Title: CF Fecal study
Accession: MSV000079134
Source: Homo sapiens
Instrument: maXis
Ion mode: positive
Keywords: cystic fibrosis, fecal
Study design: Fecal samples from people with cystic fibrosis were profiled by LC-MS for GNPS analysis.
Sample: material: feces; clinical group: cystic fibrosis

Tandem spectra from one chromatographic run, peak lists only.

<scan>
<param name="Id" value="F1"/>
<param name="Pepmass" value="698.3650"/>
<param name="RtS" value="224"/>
<mz_array>157.0919 179.0300 212.1022 213.1158 369.0587 423.1889 695.3420 695.4169 696.3092 698.3647</mz_array>
<intensity_array>0.058 0.035 0.051 0.053 0.036 0.051 0.073 0.042 0.045 1.000</intensity_array>
</scan>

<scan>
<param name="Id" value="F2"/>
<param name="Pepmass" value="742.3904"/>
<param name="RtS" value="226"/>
<mz_array>120.0809 215.1432 259.0513 271.1366 293.1397 396.1499 721.4216 738.4343 739.4351 742.3902</mz_array>
<intensity_array>0.032 0.046 0.039 0.032 0.031 0.034 0.038 0.054 0.054 1.000</intensity_array>
</scan>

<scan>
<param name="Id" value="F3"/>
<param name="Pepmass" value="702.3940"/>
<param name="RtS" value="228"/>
<mz_array>136.0811 151.0764 182.0774 258.1457 323.0950 428.1812 439.1879 577.1599 699.4444 702.3963</mz_array>
<intensity_array>0.249 0.221 0.181 0.193 0.252 0.175 0.342 0.215 0.167 1.000</intensity_array>
</scan>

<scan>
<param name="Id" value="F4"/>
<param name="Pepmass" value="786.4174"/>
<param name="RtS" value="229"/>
<mz_array>187.1088 189.1209 244.1267 255.1165 782.4645 783.4726 786.4166</mz_array>
<intensity_array>0.093 0.059 0.059 0.085 0.075 0.090 1.000</intensity_array>
</scan>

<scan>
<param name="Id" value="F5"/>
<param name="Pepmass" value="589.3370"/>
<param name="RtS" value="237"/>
<mz_array>133.0851 177.1126 261.1315 283.1755 364.2097 578.3173 578.8218 579.3206 586.3002 586.8205</mz_array>
<intensity_array>0.669 0.416 0.555 0.451 0.632 0.740 1.000 0.461 0.581 0.504</intensity_array>
</scan>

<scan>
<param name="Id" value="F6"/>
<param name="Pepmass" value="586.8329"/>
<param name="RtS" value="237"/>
<mz_array>133.0863 361.1737 364.2101 567.3292 575.8448 576.3419 578.3216 578.8261 579.3221 586.8297</mz_array>
<intensity_array>0.621 0.360 0.405 0.317 0.281 0.326 1.000 0.814 0.367 0.249</intensity_array>
</scan>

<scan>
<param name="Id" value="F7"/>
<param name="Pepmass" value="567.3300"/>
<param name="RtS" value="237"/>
<mz_array>127.0392 133.0648 139.0396 163.0387 177.1107 247.0599 277.1089 289.0705 395.1129 565.1693</mz_array>
<intensity_array>0.702 0.540 0.376 0.388 0.420 1.000 0.801 0.797 0.470 0.409</intensity_array>
</scan>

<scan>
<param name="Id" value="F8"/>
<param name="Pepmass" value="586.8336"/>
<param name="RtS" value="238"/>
<mz_array>133.0862 177.1116 283.1700 364.2087 393.2109 567.3306 575.8401 578.3210 578.8257 579.3163</mz_array>
<intensity_array>0.785 0.453 0.289 0.327 0.428 0.326 0.332 1.000 0.305 0.365</intensity_array>
</scan>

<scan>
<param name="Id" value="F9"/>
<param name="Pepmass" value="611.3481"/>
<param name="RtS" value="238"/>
<mz_array>133.0858 177.1119 305.1583 437.2359 600.3325 600.8373 601.3361 608.3148 608.8389 609.3455</mz_array>
<intensity_array>0.646 0.261 0.222 0.262 0.844 1.000 0.267 0.246 0.390 0.636</intensity_array>
</scan>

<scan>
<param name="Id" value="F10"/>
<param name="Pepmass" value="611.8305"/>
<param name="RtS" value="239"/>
<mz_array>133.0853 177.1121 287.1447 437.2350 600.3342 600.8334 601.3364 608.8376 609.3437 611.8281</mz_array>
<intensity_array>0.474 0.500 0.317 0.358 0.829 0.698 0.588 0.441 0.371 1.000</intensity_array>
</scan>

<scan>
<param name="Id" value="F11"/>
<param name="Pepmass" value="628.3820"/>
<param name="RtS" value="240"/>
<mz_array>133.0857 177.1125 393.2107 437.2347 611.3552 619.8681 620.3692 622.3479 622.8498 628.3782</mz_array>
<intensity_array>0.776 0.351 0.237 0.297 0.363 0.504 0.624 1.000 0.701 0.352</intensity_array>
</scan>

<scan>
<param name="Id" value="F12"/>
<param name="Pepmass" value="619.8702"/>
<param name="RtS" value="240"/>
<mz_array>133.0860 177.1133 221.1387 261.1288 305.1599 371.1982 375.1967 540.0057 611.3562 619.8642</mz_array>
<intensity_array>1.000 0.204 0.224 0.270 0.216 0.187 0.199 0.418 0.342 0.385</intensity_array>
</scan>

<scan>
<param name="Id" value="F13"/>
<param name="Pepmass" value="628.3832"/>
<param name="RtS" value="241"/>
<mz_array>133.0854 177.1127 437.2347 611.3548 619.8685 620.3699 620.8741 622.3465 622.8474 628.3853</mz_array>
<intensity_array>0.469 0.419 0.228 0.363 1.000 0.589 0.339 0.983 0.591 0.375</intensity_array>
</scan>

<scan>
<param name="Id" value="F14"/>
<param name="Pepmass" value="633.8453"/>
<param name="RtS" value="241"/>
<mz_array>133.0854 177.1122 393.2108 622.3467 622.8475 623.3466 630.3308 630.8568 631.3601 633.8447</mz_array>
<intensity_array>0.833 0.374 0.240 0.860 0.565 0.356 0.276 0.479 0.465 1.000</intensity_array>
</scan>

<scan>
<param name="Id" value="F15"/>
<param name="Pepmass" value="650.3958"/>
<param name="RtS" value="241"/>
<mz_array>133.0852 177.1113 633.3708 641.8815 642.3858 642.8861 644.3581 644.8623 645.3638 650.3956</mz_array>
<intensity_array>0.586 0.347 0.258 0.630 0.731 0.328 1.000 0.555 0.243 0.379</intensity_array>
</scan>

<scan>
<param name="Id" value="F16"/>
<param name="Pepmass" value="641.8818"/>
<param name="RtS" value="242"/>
<mz_array>133.0865 177.1107 195.1261 261.1310 305.1563 371.2249 481.2626 633.3707 633.8715 641.8802</mz_array>
<intensity_array>1.000 0.429 0.219 0.179 0.246 0.179 0.164 0.498 0.396 0.495</intensity_array>
</scan>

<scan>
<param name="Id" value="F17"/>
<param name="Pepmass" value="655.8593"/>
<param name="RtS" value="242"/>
<mz_array>133.0857 393.2094 437.2329 481.2591 644.3625 644.8621 645.3634 652.8713 653.3699 655.8524</mz_array>
<intensity_array>0.299 0.185 0.144 0.137 0.295 0.308 0.275 0.366 0.423 1.000</intensity_array>
</scan>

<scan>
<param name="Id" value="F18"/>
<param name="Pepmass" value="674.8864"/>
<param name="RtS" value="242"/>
<mz_array>133.0851 177.1109 437.2354 663.8936 664.3979 666.3694 666.8718 667.3716 672.4077 674.8795</mz_array>
<intensity_array>0.449 0.472 0.235 0.419 0.282 0.954 0.407 0.259 0.250 1.000</intensity_array>
</scan>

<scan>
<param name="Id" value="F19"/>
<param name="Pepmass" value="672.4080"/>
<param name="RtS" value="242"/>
<mz_array>133.0863 177.1134 393.2082 525.2842 663.8923 664.3984 664.8904 666.3698 666.8676 672.4077</mz_array>
<intensity_array>1.000 0.415 0.255 0.215 0.683 0.432 0.253 0.577 0.325 0.473</intensity_array>
</scan>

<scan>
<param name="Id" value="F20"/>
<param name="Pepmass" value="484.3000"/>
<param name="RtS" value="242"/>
<mz_array>110.0730 156.0762 166.0877 209.0954 218.0746 223.1069 287.1961 303.1710 482.2839 484.3029</mz_array>
<intensity_array>0.201 0.215 0.078 0.066 0.075 0.063 0.084 0.066 0.091 1.000</intensity_array>
</scan>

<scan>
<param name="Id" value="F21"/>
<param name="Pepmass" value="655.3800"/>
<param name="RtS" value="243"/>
<mz_array>133.0854 177.1129 221.1379 331.1754 349.1807 371.2313 644.3574 644.8613 652.8668 653.3723</mz_array>
<intensity_array>1.000 0.481 0.215 0.184 0.297 0.170 0.273 0.211 0.309 0.316</intensity_array>
</scan>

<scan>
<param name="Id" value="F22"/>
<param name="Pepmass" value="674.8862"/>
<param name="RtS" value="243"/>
<mz_array>133.0859 177.1132 481.2597 663.8961 664.3965 666.3721 666.8768 672.4083 672.9119 674.8840</mz_array>
<intensity_array>0.567 0.280 0.277 0.413 0.381 0.943 0.637 0.285 0.368 1.000</intensity_array>
</scan>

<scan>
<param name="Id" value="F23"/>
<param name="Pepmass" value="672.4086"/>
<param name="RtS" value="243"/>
<mz_array>133.0860 177.1118 349.1867 437.2339 663.8937 664.3972 664.8990 666.3721 666.8738 672.4106</mz_array>
<intensity_array>0.705 0.416 0.291 0.285 1.000 0.655 0.284 0.768 0.279 0.598</intensity_array>
</scan>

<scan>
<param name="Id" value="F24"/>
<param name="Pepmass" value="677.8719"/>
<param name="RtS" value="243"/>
<mz_array>133.0852 177.1111 437.2338 481.2592 666.3720 666.8755 674.8849 675.3873 675.8901 677.8704</mz_array>
<intensity_array>0.247 0.177 0.198 0.129 0.280 0.304 0.518 0.294 0.285 1.000</intensity_array>
</scan>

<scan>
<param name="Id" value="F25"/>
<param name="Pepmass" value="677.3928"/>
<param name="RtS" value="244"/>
<mz_array>133.0862 177.1122 305.1560 327.2005 349.1844 481.2599 666.3764 666.8746 674.8839 675.3860</mz_array>
<intensity_array>1.000 0.545 0.139 0.162 0.205 0.175 0.224 0.172 0.250 0.339</intensity_array>
</scan>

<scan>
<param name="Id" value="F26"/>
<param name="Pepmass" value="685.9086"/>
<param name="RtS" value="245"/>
<mz_array>133.0861 135.0735 177.1119 261.1308 287.1490 437.2338 481.2629 525.2866 677.3976 685.9103</mz_array>
<intensity_array>1.000 0.156 0.592 0.183 0.205 0.203 0.192 0.181 0.282 0.930</intensity_array>
</scan>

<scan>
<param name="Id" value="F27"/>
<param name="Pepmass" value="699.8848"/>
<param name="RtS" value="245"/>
<mz_array>133.0855 177.1114 287.1480 688.3875 688.8878 696.3690 696.8971 697.4007 697.8979 699.8810</mz_array>
<intensity_array>0.484 0.246 0.127 0.373 0.337 0.146 0.472 0.541 0.205 1.000</intensity_array>
</scan>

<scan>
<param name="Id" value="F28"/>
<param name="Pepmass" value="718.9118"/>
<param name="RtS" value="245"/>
<mz_array>133.0861 177.1125 437.2350 481.2662 707.9236 710.4012 711.3992 716.4360 716.9353 718.9083</mz_array>
<intensity_array>0.833 0.526 0.267 0.329 0.444 0.409 0.237 0.491 0.418 1.000</intensity_array>
</scan>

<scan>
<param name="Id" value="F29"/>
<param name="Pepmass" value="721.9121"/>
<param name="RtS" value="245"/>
<mz_array>133.0856 177.1122 481.2656 710.3979 710.9005 711.4058 718.3807 718.9089 719.4144 719.9185</mz_array>
<intensity_array>0.570 0.271 0.181 0.421 0.312 0.226 0.230 0.710 1.000 0.292</intensity_array>
</scan>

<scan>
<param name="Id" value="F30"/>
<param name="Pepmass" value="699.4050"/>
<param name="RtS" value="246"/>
<mz_array>133.0857 134.0886 177.1112 221.1376 349.1839 437.2349 688.8868 696.3603 696.8912 697.3936</mz_array>
<intensity_array>1.000 0.133 0.391 0.173 0.120 0.158 0.144 0.146 0.285 0.190</intensity_array>
</scan>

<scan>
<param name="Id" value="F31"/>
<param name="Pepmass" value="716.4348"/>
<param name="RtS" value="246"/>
<mz_array>133.0862 177.1117 349.1837 437.2344 481.2622 707.9214 708.4193 710.3939 710.8998 716.4334</mz_array>
<intensity_array>1.000 0.418 0.289 0.379 0.281 0.593 0.401 0.701 0.351 0.649</intensity_array>
</scan>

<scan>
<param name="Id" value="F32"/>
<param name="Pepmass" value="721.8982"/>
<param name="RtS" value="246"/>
<mz_array>133.0858 177.1126 481.2600 710.3994 710.9003 711.3998 718.9095 719.4132 719.9092 721.8934</mz_array>
<intensity_array>0.389 0.183 0.154 0.232 0.190 0.173 0.639 0.408 0.309 1.000</intensity_array>
</scan>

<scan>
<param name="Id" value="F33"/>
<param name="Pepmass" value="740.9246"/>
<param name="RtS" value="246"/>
<mz_array>133.0862 177.1114 437.2329 481.2604 729.9364 732.4082 732.9148 738.4452 738.9474 740.9217</mz_array>
<intensity_array>0.780 0.307 0.288 0.231 0.233 0.429 0.259 0.527 0.400 1.000</intensity_array>
</scan>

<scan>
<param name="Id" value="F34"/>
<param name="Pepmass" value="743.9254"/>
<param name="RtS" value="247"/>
<mz_array>133.0851 177.1129 349.1842 393.2119 525.2875 732.4093 732.9136 740.9224 741.4261 741.9305</mz_array>
<intensity_array>0.724 0.350 0.242 0.265 0.222 0.661 0.344 1.000 0.964 0.425</intensity_array>
</scan>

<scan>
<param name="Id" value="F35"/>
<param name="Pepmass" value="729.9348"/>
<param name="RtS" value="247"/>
<mz_array>131.0695 133.0854 177.1120 199.0988 221.1382 287.1505 349.1785 393.2086 481.2593 729.9338</mz_array>
<intensity_array>0.094 1.000 0.322 0.134 0.111 0.110 0.128 0.248 0.184 0.287</intensity_array>
</scan>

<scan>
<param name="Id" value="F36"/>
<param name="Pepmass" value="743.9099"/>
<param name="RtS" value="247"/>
<mz_array>133.0860 177.1138 437.2344 732.4095 732.9141 740.3923 740.9224 741.4272 741.9293 743.9103</mz_array>
<intensity_array>0.554 0.280 0.234 0.238 0.223 0.309 0.736 0.876 0.218 1.000</intensity_array>
</scan>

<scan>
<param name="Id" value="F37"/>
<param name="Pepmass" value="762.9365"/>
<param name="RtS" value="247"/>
<mz_array>131.0692 133.0862 177.1128 481.2599 525.2902 751.9423 754.9299 760.4636 760.9584 762.9395</mz_array>
<intensity_array>0.224 0.753 0.384 0.313 0.258 0.455 0.237 0.530 0.263 1.000</intensity_array>
</scan>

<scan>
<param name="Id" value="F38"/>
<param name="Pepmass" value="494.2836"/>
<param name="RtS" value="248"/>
<mz_array>113.0591 133.0859 137.0617 177.1117 239.1477 283.1772 327.2031 331.1748 371.2277 459.2752</mz_array>
<intensity_array>0.224 0.898 0.167 1.000 0.218 0.264 0.221 0.171 0.278 0.258</intensity_array>
</scan>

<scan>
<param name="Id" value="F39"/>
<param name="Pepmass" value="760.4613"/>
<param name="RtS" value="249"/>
<mz_array>133.0864 177.1123 349.1819 393.2088 437.2326 481.2595 569.3137 751.9495 752.4538 760.4608</mz_array>
<intensity_array>1.000 0.418 0.181 0.276 0.208 0.286 0.223 0.251 0.225 0.681</intensity_array>
</scan>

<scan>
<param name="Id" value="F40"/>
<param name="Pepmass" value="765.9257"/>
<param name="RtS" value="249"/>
<mz_array>133.0866 177.1140 393.2122 481.2579 525.2891 754.4252 762.9346 763.4371 763.9439 765.9223</mz_array>
<intensity_array>0.850 0.455 0.189 0.224 0.224 0.234 0.563 0.443 0.267 1.000</intensity_array>
</scan>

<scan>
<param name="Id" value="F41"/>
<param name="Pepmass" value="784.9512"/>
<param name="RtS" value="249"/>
<mz_array>133.0850 175.0982 177.1121 437.2315 773.9569 774.4592 776.9376 782.4711 782.9736 784.9505</mz_array>
<intensity_array>0.630 0.163 0.356 0.281 0.246 0.178 0.203 0.686 0.279 1.000</intensity_array>
</scan>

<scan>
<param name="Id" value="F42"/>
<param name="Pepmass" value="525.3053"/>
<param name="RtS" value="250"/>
<mz_array>133.0864 155.0699 177.1120 221.1406 239.1477 283.1745 287.1482 327.2002 371.2269 415.2539</mz_array>
<intensity_array>1.000 0.160 0.553 0.262 0.218 0.250 0.161 0.210 0.194 0.201</intensity_array>
</scan>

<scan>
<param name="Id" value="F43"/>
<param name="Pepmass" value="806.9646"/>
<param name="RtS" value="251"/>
<mz_array>133.0862 177.1128 261.1323 327.1982 393.2093 413.1204 481.2592 804.4913 804.9866 806.9603</mz_array>
<intensity_array>1.000 0.436 0.213 0.200 0.226 0.449 0.205 0.314 0.320 0.696</intensity_array>
</scan>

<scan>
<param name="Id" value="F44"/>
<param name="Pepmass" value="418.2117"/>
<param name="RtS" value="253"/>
<mz_array>107.0736 120.0823 235.1232 236.1284 249.1357 279.1138 294.1364 295.1395 399.3179 418.2116</mz_array>
<intensity_array>0.052 0.075 0.137 0.081 0.105 0.047 1.000 0.284 0.049 0.525</intensity_array>
</scan>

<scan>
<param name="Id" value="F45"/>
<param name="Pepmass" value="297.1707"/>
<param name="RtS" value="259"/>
<mz_array>124.0753 125.0830 126.0910 164.0718 225.1398 271.1428 283.1452 285.1592 286.1617 297.1691</mz_array>
<intensity_array>0.231 0.174 0.489 0.161 0.163 0.152 0.134 0.648 0.223 1.000</intensity_array>
</scan>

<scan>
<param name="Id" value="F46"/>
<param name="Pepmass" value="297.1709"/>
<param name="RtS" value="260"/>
<mz_array>124.0754 125.0829 126.0913 136.0751 164.0702 211.1240 271.1438 285.1594 286.1624 297.1710</mz_array>
<intensity_array>0.415 0.376 0.732 0.242 0.244 0.292 0.193 0.983 0.224 1.000</intensity_array>
</scan>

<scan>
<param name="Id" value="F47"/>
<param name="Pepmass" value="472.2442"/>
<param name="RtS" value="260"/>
<mz_array>124.0734 129.1013 168.0647 180.1024 303.1693 345.1431 346.1479 347.1624 469.3122 472.2458</mz_array>
<intensity_array>0.202 0.170 0.144 1.000 0.292 0.493 0.128 0.332 0.134 0.345</intensity_array>
</scan>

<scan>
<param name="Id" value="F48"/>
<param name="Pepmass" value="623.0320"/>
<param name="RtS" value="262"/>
<mz_array>331.9529 343.1642 455.9899 466.2274 475.9902 477.9899 540.0067 558.0207 591.3182 623.0302</mz_array>
<intensity_array>0.308 0.325 0.316 0.367 0.320 0.510 1.000 0.347 0.430 0.760</intensity_array>
</scan>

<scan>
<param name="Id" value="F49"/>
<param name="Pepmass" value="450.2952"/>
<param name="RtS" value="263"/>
<mz_array>110.0707 128.0707 147.1147 161.1319 255.2137 430.3314 431.3338 432.3379 435.3102 450.2942</mz_array>
<intensity_array>0.063 0.200 0.060 0.056 0.070 1.000 0.426 0.092 0.056 0.279</intensity_array>
</scan>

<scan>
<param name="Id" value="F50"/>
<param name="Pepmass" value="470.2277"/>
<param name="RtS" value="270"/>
<mz_array>164.0709 180.1044 219.1767 266.1185 317.1495 345.1441 346.1473 347.1491 454.3300 470.2291</mz_array>
<intensity_array>0.107 0.089 0.091 0.085 0.100 1.000 0.243 0.093 0.083 0.279</intensity_array>
</scan>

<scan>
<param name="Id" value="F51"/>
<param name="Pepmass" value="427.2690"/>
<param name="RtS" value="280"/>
<mz_array>126.0907 133.0656 147.0826 301.1497 304.1180 308.0686 355.2575 425.2185 425.2931 427.2647</mz_array>
<intensity_array>0.074 0.088 0.086 0.060 0.062 0.070 0.050 0.060 0.074 1.000</intensity_array>
</scan>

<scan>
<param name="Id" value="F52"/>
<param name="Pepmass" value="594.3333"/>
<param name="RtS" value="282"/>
<mz_array>299.1389 300.1429 344.1714 406.2124 407.2148 466.2333 467.2354 468.2396 591.3167 592.3209</mz_array>
<intensity_array>0.887 0.271 0.053 0.085 0.069 0.673 0.322 0.044 1.000 0.662</intensity_array>
</scan>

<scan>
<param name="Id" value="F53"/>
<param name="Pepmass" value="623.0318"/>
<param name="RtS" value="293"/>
<mz_array>267.9445 331.9531 351.9563 393.9633 413.9767 455.9894 475.9902 477.9904 540.0082 623.0353</mz_array>
<intensity_array>0.242 0.363 0.219 0.334 0.325 0.259 0.206 0.318 0.474 1.000</intensity_array>
</scan>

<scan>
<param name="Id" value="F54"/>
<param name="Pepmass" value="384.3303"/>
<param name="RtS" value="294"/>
<mz_array>109.0995 121.1018 147.1171 161.1363 348.2897 365.3159 366.3184 367.3210 384.3274</mz_array>
<intensity_array>0.022 0.025 0.028 0.021 0.130 1.000 0.342 0.028 0.033</intensity_array>
</scan>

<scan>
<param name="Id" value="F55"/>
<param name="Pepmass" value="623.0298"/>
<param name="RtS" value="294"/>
<mz_array>289.9445 291.1725 393.9729 413.9831 455.9820 475.9926 477.9933 540.0062 558.0150 623.0301</mz_array>
<intensity_array>0.734 0.392 0.928 0.385 0.484 0.658 0.780 0.898 1.000 0.875</intensity_array>
</scan>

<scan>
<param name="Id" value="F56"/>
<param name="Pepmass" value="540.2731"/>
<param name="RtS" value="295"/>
<mz_array>162.1116 163.1143 165.0916 199.0315 297.1601 389.0607 431.3070 481.2000 538.3565 540.2749</mz_array>
<intensity_array>1.000 0.204 0.079 0.055 0.067 0.062 0.053 0.115 0.063 0.179</intensity_array>
</scan>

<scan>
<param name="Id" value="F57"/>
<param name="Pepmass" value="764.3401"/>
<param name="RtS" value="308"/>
<mz_array>225.0661 251.0821 269.0912 270.0952 388.1629 417.1509 515.2253 560.2501 561.2512 764.3380</mz_array>
<intensity_array>0.289 0.564 1.000 0.156 0.205 0.137 0.230 0.652 0.285 0.409</intensity_array>
</scan>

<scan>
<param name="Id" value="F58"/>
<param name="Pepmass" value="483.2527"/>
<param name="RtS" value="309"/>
<mz_array>133.1031 162.1119 163.1145 227.1797 322.1457 357.1807 395.2981 424.1797 425.1818 483.2523</mz_array>
<intensity_array>0.073 1.000 0.068 0.057 0.059 0.046 0.054 0.113 0.074 0.269</intensity_array>
</scan>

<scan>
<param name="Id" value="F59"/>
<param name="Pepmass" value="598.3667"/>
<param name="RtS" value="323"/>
<mz_array>138.0929 180.1020 181.1047 303.1713 304.1730 305.1859 306.1881 595.3445 596.3503 598.3677</mz_array>
<intensity_array>0.026 1.000 0.122 0.119 0.058 0.296 0.059 0.030 0.022 0.032</intensity_array>
</scan>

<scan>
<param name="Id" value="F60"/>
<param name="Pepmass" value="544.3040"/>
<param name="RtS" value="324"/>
<mz_array>103.0369 162.1123 163.1183 255.1503 287.1702 376.2195 383.1992 485.2322 486.2350 544.3061</mz_array>
<intensity_array>0.055 1.000 0.065 0.058 0.050 0.054 0.054 0.087 0.068 0.271</intensity_array>
</scan>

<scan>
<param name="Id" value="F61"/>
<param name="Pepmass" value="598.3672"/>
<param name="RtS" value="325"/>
<mz_array>126.0946 138.0952 180.1023 181.1047 303.1720 304.1736 305.1847 306.1925 307.1854 596.3623</mz_array>
<intensity_array>0.049 0.066 1.000 0.163 0.139 0.080 0.290 0.096 0.072 0.036</intensity_array>
</scan>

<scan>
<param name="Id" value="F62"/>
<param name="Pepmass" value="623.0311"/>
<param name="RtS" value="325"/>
<mz_array>291.9411 331.9545 393.9695 413.9766 455.9910 457.9820 477.9891 540.0054 558.0161 623.0312</mz_array>
<intensity_array>0.253 0.431 0.402 0.255 0.448 0.279 0.331 1.000 0.282 0.596</intensity_array>
</scan>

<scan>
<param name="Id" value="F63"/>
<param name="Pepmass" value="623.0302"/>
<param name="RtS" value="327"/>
<mz_array>289.9420 331.9548 351.9588 413.2686 455.9879 475.9963 477.9862 540.0075 558.0137 623.0316</mz_array>
<intensity_array>0.472 0.445 0.458 0.308 0.519 0.558 0.655 0.973 0.358 1.000</intensity_array>
</scan>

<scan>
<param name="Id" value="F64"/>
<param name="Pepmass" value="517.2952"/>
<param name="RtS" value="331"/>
<mz_array>184.0029 250.2492 260.2379 262.2523 263.2541 446.3307 469.2717 470.2702 499.2827 500.2836</mz_array>
<intensity_array>0.113 0.268 0.100 1.000 0.196 0.099 0.306 0.136 0.697 0.195</intensity_array>
</scan>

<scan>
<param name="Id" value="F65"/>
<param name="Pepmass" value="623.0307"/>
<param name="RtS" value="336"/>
<mz_array>299.2603 349.9633 355.2629 393.9763 413.9756 475.9915 477.9898 540.0017 558.0212 623.0318</mz_array>
<intensity_array>0.277 0.372 0.424 0.351 0.284 0.320 0.586 0.730 0.389 1.000</intensity_array>
</scan>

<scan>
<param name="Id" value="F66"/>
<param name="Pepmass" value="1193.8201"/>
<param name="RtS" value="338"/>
<mz_array>413.2667 414.2691 415.2698 431.2762 803.5418 804.5449 805.5531</mz_array>
<intensity_array>1.000 0.251 0.032 0.039 0.353 0.207 0.056</intensity_array>
</scan>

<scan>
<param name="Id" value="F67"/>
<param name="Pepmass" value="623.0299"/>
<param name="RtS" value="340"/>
<mz_array>309.9451 331.9527 393.9704 413.9740 455.9908 475.9965 477.9847 540.0059 558.0101 623.0308</mz_array>
<intensity_array>0.283 0.416 0.285 0.268 0.259 0.441 0.434 0.656 0.337 1.000</intensity_array>
</scan>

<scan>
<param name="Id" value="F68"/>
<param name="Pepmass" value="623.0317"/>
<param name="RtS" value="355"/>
<mz_array>246.9200 287.9389 331.9574 393.9728 415.9705 475.9936 477.9891 540.0038 558.0181 623.0297</mz_array>
<intensity_array>0.263 0.327 0.586 0.520 0.283 0.566 0.363 0.756 0.478 1.000</intensity_array>
</scan>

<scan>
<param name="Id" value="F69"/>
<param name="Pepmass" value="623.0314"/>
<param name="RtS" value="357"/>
<mz_array>331.9570 351.9629 393.9703 413.9769 455.9841 475.9881 477.9861 540.0034 558.0175 623.0303</mz_array>
<intensity_array>0.261 0.186 0.259 0.329 0.198 0.337 0.389 0.828 0.363 1.000</intensity_array>
</scan>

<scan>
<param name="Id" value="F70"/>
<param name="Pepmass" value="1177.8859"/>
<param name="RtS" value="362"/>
<mz_array>339.2678 357.2794 358.2820 359.2871 375.2890 376.2908 785.5928 786.5951 787.5972</mz_array>
<intensity_array>0.062 1.000 0.208 0.023 0.080 0.025 0.385 0.220 0.055</intensity_array>
</scan>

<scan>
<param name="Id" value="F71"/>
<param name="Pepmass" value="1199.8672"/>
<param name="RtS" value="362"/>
<mz_array>415.2827 416.2851 417.2889 433.2928 434.2944 807.5748 808.5771 809.5793</mz_array>
<intensity_array>1.000 0.190 0.036 0.126 0.031 0.330 0.167 0.042</intensity_array>
</scan>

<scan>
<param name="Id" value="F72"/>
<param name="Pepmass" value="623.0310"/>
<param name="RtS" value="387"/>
<mz_array>155.0095 331.9522 393.9656 455.9860 475.9909 477.0149 477.9891 540.0031 558.0193 623.0332</mz_array>
<intensity_array>0.805 0.338 0.427 0.672 0.351 0.277 0.637 0.850 0.553 1.000</intensity_array>
</scan>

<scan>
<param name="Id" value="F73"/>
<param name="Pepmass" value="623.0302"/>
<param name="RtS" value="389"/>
<mz_array>155.0135 230.0499 269.9358 393.9660 455.9902 475.9935 477.9879 540.0037 558.0165 623.0341</mz_array>
<intensity_array>0.342 0.351 0.264 0.526 0.649 0.328 0.394 0.736 0.592 1.000</intensity_array>
</scan>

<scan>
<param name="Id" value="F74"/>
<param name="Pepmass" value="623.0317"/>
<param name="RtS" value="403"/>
<mz_array>269.9372 331.9537 351.9539 413.9778 455.9887 457.9788 477.9870 540.0045 621.3003 623.0319</mz_array>
<intensity_array>0.380 0.567 0.447 0.366 1.000 0.352 0.530 0.691 0.527 0.994</intensity_array>
</scan>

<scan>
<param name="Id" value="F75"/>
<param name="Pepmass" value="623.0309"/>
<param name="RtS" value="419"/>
<mz_array>125.9969 373.9674 393.9651 413.9740 415.9696 475.9908 477.9872 540.0077 558.0183 623.0289</mz_array>
<intensity_array>0.218 0.163 0.262 0.191 0.184 0.184 0.201 0.696 0.348 1.000</intensity_array>
</scan>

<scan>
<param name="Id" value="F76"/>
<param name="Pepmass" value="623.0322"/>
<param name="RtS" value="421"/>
<mz_array>289.9380 331.9585 393.9700 455.9931 475.9901 477.9868 540.0061 558.0146 620.3670 623.0329</mz_array>
<intensity_array>0.208 0.351 0.208 0.290 0.250 0.227 0.490 0.264 0.227 1.000</intensity_array>
</scan>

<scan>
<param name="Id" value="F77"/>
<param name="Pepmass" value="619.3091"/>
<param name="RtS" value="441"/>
<mz_array>140.0660 289.9473 291.9373 321.2397 351.9618 477.9919 540.0059 558.0129 599.2958 619.3098</mz_array>
<intensity_array>0.139 0.149 0.163 0.403 0.180 0.152 0.194 0.302 0.138 1.000</intensity_array>
</scan>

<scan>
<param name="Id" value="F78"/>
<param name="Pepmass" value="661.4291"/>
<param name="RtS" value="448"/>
<mz_array>229.1552 267.0573 343.1634 345.1607 347.1546 361.1764 362.1816 363.1749 364.1763 365.1674</mz_array>
<intensity_array>0.206 0.175 0.256 0.201 0.131 1.000 0.232 0.546 0.182 0.171</intensity_array>
</scan>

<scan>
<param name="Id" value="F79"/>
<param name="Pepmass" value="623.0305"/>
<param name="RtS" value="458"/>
<mz_array>269.9395 321.2421 331.9516 393.9700 413.9763 477.9877 540.0046 541.0215 558.0114 623.0303</mz_array>
<intensity_array>0.275 0.275 0.265 0.303 0.588 0.442 0.879 0.260 0.366 1.000</intensity_array>
</scan>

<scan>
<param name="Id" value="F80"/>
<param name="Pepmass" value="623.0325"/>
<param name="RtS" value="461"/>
<mz_array>311.9426 351.9580 413.9772 455.9911 457.9827 475.9952 477.9904 540.0029 558.0179 623.0367</mz_array>
<intensity_array>0.349 0.371 0.390 0.373 0.398 0.667 0.624 1.000 0.695 0.859</intensity_array>
</scan>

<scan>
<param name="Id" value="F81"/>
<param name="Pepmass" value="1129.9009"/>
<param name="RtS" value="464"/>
<mz_array>149.1326 323.2738 341.2841 342.2865 359.2959 360.2982 735.5906 753.6039 754.6061 755.6083</mz_array>
<intensity_array>0.046 0.054 0.108 0.044 1.000 0.235 0.077 0.426 0.189 0.045</intensity_array>
</scan>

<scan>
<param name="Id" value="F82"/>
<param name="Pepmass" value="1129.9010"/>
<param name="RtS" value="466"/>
<mz_array>135.1224 195.1357 209.1551 323.2761 341.2827 359.2941 360.3000 735.5865 753.5978 754.6041</mz_array>
<intensity_array>0.113 0.124 0.129 0.123 0.195 1.000 0.312 0.263 0.285 0.265</intensity_array>
</scan>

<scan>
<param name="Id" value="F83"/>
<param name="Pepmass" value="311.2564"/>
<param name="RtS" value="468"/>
<mz_array>163.1178 261.2227 279.2315 308.7493 309.2224 311.2554</mz_array>
<intensity_array>0.033 0.032 0.104 0.056 0.053 1.000</intensity_array>
</scan>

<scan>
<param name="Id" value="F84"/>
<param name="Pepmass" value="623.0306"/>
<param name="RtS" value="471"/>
<mz_array>311.9459 393.9722 395.9626 413.9761 455.9886 475.9917 477.9885 539.9970 558.0194 623.0359</mz_array>
<intensity_array>0.358 0.403 0.427 0.492 0.483 0.767 0.902 0.973 0.627 1.000</intensity_array>
</scan>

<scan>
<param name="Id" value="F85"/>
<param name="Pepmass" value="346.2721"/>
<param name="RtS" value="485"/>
<mz_array>133.1092 254.2843 266.2822 284.2942 308.3046 326.3040 344.3153 346.2706</mz_array>
<intensity_array>0.046 0.052 0.076 0.078 0.038 0.144 0.091 1.000</intensity_array>
</scan>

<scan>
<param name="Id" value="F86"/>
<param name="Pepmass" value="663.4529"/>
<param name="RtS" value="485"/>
<mz_array>263.2383 343.1615 345.1750 346.1800 347.1722 349.1711 363.1875 365.1866 366.2962 663.4525</mz_array>
<intensity_array>0.132 0.359 0.964 0.269 0.538 0.153 0.415 0.217 0.138 1.000</intensity_array>
</scan>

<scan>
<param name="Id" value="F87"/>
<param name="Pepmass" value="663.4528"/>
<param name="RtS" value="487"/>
<mz_array>279.2312 343.1608 345.1759 346.1752 347.1740 348.1758 349.1727 363.1869 365.1834 663.4519</mz_array>
<intensity_array>0.122 0.288 0.841 0.173 0.511 0.143 0.181 0.414 0.228 1.000</intensity_array>
</scan>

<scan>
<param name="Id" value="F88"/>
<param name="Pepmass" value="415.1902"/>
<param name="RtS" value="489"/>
<mz_array>137.0603 199.0548 293.1309 295.1489 297.1486 323.1424 325.1400 341.1511 397.1758 415.1912</mz_array>
<intensity_array>0.123 0.065 0.081 0.246 0.097 0.122 0.085 0.162 0.077 1.000</intensity_array>
</scan>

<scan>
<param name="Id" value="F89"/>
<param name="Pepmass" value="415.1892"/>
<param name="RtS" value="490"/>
<mz_array>137.0586 165.0883 295.1492 296.1508 297.1456 323.1436 341.1530 343.1483 397.1767 415.1886</mz_array>
<intensity_array>0.148 0.203 0.479 0.120 0.160 0.187 0.214 0.147 0.116 1.000</intensity_array>
</scan>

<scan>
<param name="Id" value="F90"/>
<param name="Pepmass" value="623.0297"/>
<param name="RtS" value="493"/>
<mz_array>323.2529 329.9597 352.9464 455.9805 475.9939 477.9882 540.0059 541.0059 558.0135 623.0333</mz_array>
<intensity_array>0.687 0.446 0.330 0.669 0.378 0.402 0.947 0.473 0.405 1.000</intensity_array>
</scan>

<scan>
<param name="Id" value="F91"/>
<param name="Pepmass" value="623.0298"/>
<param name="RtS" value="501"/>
<mz_array>291.9372 319.2264 331.9529 351.9650 391.9773 455.9850 475.9943 477.9910 540.0051 623.0365</mz_array>
<intensity_array>0.266 0.240 0.290 0.258 0.242 0.312 0.349 0.426 0.584 1.000</intensity_array>
</scan>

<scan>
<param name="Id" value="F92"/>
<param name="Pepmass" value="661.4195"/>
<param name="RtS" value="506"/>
<mz_array>343.1606 361.1706 363.1689 379.1815 380.1872 381.1782 382.1840 383.1762 659.4215 661.4202</mz_array>
<intensity_array>0.277 0.302 0.211 1.000 0.234 0.808 0.195 0.418 0.837 0.661</intensity_array>
</scan>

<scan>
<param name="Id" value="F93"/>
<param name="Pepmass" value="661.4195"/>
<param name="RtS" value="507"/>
<mz_array>343.1611 361.1715 363.1699 379.1820 380.1868 381.1807 382.1806 383.1786 659.4220 661.4191</mz_array>
<intensity_array>0.216 0.171 0.149 1.000 0.274 0.534 0.297 0.425 0.433 0.467</intensity_array>
</scan>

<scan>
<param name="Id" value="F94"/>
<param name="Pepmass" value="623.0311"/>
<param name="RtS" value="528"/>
<mz_array>186.9633 307.2665 351.9593 393.9659 455.9877 475.9936 477.9850 540.0147 558.0212 623.0293</mz_array>
<intensity_array>0.256 0.363 0.258 0.448 0.463 0.504 0.399 0.744 0.264 1.000</intensity_array>
</scan>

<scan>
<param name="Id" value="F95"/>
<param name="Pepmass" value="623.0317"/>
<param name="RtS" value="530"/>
<mz_array>343.1395 345.1503 351.9636 415.9708 455.9890 477.9894 494.0150 540.0020 558.0209 623.0327</mz_array>
<intensity_array>0.408 0.402 0.353 0.362 0.374 0.773 0.359 0.917 0.350 1.000</intensity_array>
</scan>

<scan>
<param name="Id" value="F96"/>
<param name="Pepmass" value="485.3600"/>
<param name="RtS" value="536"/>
<mz_array>162.0209 341.1498 343.1490 483.3442 485.3598</mz_array>
<intensity_array>0.024 0.048 0.033 0.044 1.000</intensity_array>
</scan>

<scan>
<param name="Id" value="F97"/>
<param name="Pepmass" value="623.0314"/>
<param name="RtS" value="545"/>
<mz_array>309.9558 331.9521 343.1398 393.9692 413.9815 456.9825 475.9947 477.9884 540.0072 623.0286</mz_array>
<intensity_array>0.296 0.305 0.287 0.426 0.320 0.290 0.272 0.647 1.000 0.985</intensity_array>
</scan>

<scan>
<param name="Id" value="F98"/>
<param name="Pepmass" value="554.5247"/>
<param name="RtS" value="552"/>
<mz_array>156.1390 157.1384 299.1939 382.3674 439.4265 440.4269 456.4445 537.4833 554.5265</mz_array>
<intensity_array>1.000 0.052 0.052 0.104 0.070 0.086 0.098 0.097 0.602</intensity_array>
</scan>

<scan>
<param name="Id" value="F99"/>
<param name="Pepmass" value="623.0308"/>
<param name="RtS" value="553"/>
<mz_array>274.9362 289.9455 393.9720 413.9809 435.9830 455.9864 475.9905 540.0063 558.0184 623.0320</mz_array>
<intensity_array>0.449 0.328 0.396 0.459 0.364 0.314 0.516 0.957 0.322 1.000</intensity_array>
</scan>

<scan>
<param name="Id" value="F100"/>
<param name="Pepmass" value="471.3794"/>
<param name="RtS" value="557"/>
<mz_array>469.3607 469.3980 471.3803</mz_array>
<intensity_array>0.078 0.061 1.000</intensity_array>
</scan>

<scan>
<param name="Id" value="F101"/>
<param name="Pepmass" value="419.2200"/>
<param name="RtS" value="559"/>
<mz_array>299.1801 300.1815 301.1796 302.1852 327.1734 345.1838 346.1887 347.1810 401.2110 419.2220</mz_array>
<intensity_array>1.000 0.180 0.354 0.111 0.387 0.509 0.131 0.260 0.214 0.996</intensity_array>
</scan>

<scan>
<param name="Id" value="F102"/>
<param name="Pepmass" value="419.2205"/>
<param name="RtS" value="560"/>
<mz_array>201.0717 299.1785 300.1852 301.1784 327.1721 329.1699 345.1847 401.2099 403.2097 419.2223</mz_array>
<intensity_array>0.146 0.953 0.201 0.413 0.187 0.210 0.460 0.324 0.199 1.000</intensity_array>
</scan>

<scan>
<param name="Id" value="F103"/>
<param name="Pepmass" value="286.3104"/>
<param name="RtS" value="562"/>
<mz_array>105.0688 175.1121 243.2304 244.2370 261.2428 262.2494 286.3100</mz_array>
<intensity_array>0.068 0.053 0.443 0.212 0.172 0.089 1.000</intensity_array>
</scan>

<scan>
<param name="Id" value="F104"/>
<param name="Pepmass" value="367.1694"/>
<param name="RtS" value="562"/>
<mz_array>105.0697 159.0032 162.9973 173.0364 175.0121 183.0217 321.1619 323.1628 349.1583 367.1689</mz_array>
<intensity_array>0.065 0.058 0.055 0.054 0.082 0.084 0.075 0.058 0.128 1.000</intensity_array>
</scan>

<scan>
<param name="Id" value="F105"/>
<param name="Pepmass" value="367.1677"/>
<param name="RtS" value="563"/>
<mz_array>149.0011 158.9847 173.0002 183.0224 191.0050 213.0635 321.1596 349.1564 351.1539 367.1673</mz_array>
<intensity_array>0.060 0.055 0.072 0.073 0.064 0.068 0.076 0.172 0.077 1.000</intensity_array>
</scan>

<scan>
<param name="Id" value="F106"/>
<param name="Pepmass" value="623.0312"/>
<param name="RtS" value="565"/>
<mz_array>290.9326 331.9597 343.1652 345.1587 413.9684 455.9929 476.0008 540.0073 558.0070 623.0325</mz_array>
<intensity_array>0.318 0.344 0.478 0.533 0.471 0.334 0.357 1.000 0.296 0.799</intensity_array>
</scan>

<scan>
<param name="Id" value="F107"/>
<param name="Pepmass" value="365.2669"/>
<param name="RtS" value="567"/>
<mz_array>305.2462 365.2661</mz_array>
<intensity_array>0.100 1.000</intensity_array>
</scan>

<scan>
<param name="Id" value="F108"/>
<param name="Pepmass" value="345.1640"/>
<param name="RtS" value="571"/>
<mz_array>149.0024 159.0237 165.0158 227.0867 297.1634 298.1650 299.1628 325.1576 343.1682 345.1659</mz_array>
<intensity_array>0.104 0.067 0.056 0.055 0.358 0.089 0.163 0.104 1.000 0.473</intensity_array>
</scan>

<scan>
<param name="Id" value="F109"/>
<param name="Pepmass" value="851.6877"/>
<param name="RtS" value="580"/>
<mz_array>215.1804 409.3460 425.3390 426.3423 427.3553 428.3579 449.3374 450.3423 467.3493 851.6843</mz_array>
<intensity_array>0.103 0.105 1.000 0.239 0.448 0.090 0.301 0.091 0.190 0.077</intensity_array>
</scan>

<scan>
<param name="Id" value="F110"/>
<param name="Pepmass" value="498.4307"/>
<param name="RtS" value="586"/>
<mz_array>164.1441 190.1571 196.1290 210.1456 222.1521 223.1548 495.3585 496.5358 498.4300</mz_array>
<intensity_array>0.068 0.104 0.075 0.136 0.141 0.097 0.047 0.069 1.000</intensity_array>
</scan>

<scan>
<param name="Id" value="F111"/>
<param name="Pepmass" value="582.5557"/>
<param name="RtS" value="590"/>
<mz_array>125.1329 184.1699 185.1729 298.3112 382.3663 397.3779 398.3677 566.5545 580.5379 582.5555</mz_array>
<intensity_array>0.076 1.000 0.071 0.069 0.092 0.068 0.072 0.050 0.057 0.859</intensity_array>
</scan>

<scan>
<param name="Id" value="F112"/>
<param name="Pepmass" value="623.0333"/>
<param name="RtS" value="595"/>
<mz_array>115.0880 393.9684 413.9737 415.9696 457.9893 477.9872 540.0054 558.0201 620.4741 623.0321</mz_array>
<intensity_array>0.228 0.473 0.473 0.295 0.318 0.325 0.884 0.239 0.265 1.000</intensity_array>
</scan>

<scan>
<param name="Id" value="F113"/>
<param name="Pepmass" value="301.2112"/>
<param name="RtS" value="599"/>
<mz_array>188.1692 239.2369 240.2392 257.2456 258.2509 259.2550 275.2561 276.2619 277.2606 301.2105</mz_array>
<intensity_array>0.063 0.082 0.114 0.287 1.000 0.216 0.129 0.250 0.072 0.489</intensity_array>
</scan>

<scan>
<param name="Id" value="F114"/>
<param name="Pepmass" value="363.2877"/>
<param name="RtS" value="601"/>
<mz_array>363.2869</mz_array>
<intensity_array>1.000</intensity_array>
</scan>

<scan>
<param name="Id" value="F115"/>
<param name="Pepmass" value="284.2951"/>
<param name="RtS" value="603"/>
<mz_array>283.2995 284.2951 284.3604</mz_array>
<intensity_array>0.063 1.000 0.022</intensity_array>
</scan>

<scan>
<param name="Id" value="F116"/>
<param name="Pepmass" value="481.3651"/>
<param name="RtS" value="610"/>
<mz_array>479.3489 481.3640</mz_array>
<intensity_array>0.030 1.000</intensity_array>
</scan>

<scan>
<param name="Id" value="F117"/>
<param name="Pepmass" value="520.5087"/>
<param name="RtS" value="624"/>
<mz_array>264.2692 265.2586 270.3148 502.5075 520.5029</mz_array>
<intensity_array>1.000 0.561 0.616 0.506 0.829</intensity_array>
</scan>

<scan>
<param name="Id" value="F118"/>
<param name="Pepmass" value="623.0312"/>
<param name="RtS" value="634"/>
<mz_array>352.9530 393.9734 413.9669 455.9843 457.9882 475.9934 477.9851 540.0013 558.0231 623.0292</mz_array>
<intensity_array>0.366 0.341 0.376 0.423 0.302 0.455 0.315 1.000 0.341 0.974</intensity_array>
</scan>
